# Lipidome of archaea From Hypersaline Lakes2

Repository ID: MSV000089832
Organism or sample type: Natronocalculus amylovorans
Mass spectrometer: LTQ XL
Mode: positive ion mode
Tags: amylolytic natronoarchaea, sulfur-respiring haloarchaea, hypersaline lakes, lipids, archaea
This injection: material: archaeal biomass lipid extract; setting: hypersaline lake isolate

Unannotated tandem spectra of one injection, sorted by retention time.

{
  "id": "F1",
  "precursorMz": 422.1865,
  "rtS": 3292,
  "ms2": [[420.0595,100],[405.0494,65],[239.0758,42],[403.0057,41],[404.0919,29],[376.0501,19],[377.0169,18],[402.3347,17],[374.4574,16],[363.1881,16]]
}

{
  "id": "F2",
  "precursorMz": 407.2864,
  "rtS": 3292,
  "ms2": [[360.1083,100],[361.2389,28],[362.2494,4]]
}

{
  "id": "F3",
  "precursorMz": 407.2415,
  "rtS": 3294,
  "ms2": [[360.2055,100],[361.2052,25],[362.1522,3]]
}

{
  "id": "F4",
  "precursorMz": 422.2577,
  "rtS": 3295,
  "ms2": [[419.9877,100],[402.9214,55],[404.3386,52],[239.1017,37],[405.1621,34],[374.7780,27],[86.0742,26],[376.0313,13],[361.0000,13],[376.9791,13]]
}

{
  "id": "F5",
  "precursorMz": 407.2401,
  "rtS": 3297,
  "ms2": [[360.1708,100],[361.2080,24],[362.2064,3]]
}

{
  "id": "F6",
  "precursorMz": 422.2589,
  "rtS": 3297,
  "ms2": [[420.0327,100],[402.9742,35],[404.0924,33],[405.0106,30],[239.0189,26],[86.0698,20],[375.0398,16],[376.9920,16],[376.0556,14],[352.9358,13]]
}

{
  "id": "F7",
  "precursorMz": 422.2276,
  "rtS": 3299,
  "ms2": [[420.0160,100],[405.0238,49],[402.9344,39],[239.0844,37],[86.0449,24],[403.8844,22],[375.9644,21],[376.9878,21],[414.9428,16],[384.7037,13]]
}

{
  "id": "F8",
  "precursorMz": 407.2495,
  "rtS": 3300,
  "ms2": [[360.1261,100],[361.1094,27],[362.1807,5]]
}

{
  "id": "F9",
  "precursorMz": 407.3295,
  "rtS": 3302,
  "ms2": [[360.1565,100],[361.1501,27],[362.1688,4]]
}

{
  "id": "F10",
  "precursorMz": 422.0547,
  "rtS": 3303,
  "ms2": [[420.0365,100],[403.0332,84],[166.8625,66],[148.8857,59],[405.0309,57],[401.9563,51],[168.0484,44],[403.9746,41],[363.1197,30],[107.1381,30]]
}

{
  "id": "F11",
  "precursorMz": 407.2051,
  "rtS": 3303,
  "ms2": [[360.1468,100],[361.2158,22],[362.2492,3]]
}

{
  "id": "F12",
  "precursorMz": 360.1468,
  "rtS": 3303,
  "ms2": [[352.1809,100],[183.1142,87],[319.7026,39],[342.8827,35],[340.7396,20],[261.9234,13]]
}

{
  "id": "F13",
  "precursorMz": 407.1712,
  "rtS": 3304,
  "ms2": [[360.1335,100],[361.2223,25],[362.2098,4],[389.1435,3],[387.0401,2],[405.1548,2]]
}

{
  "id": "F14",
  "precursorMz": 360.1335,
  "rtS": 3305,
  "ms2": [[177.1781,100],[315.1541,76],[135.1249,37]]
}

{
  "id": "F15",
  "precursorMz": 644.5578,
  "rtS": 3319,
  "ms2": [[626.6353,100],[633.8990,69],[625.3969,65],[642.4665,56],[597.4684,51],[635.9736,47],[584.3157,43],[627.4835,39],[628.3882,35],[624.1046,33]]
}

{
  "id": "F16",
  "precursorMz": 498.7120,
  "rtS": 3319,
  "ms2": [[482.1377,100],[480.1543,78],[479.1426,74],[496.4124,66],[451.8161,59],[480.9760,54],[149.0337,27],[471.0486,24],[368.1815,23],[455.8500,23]]
}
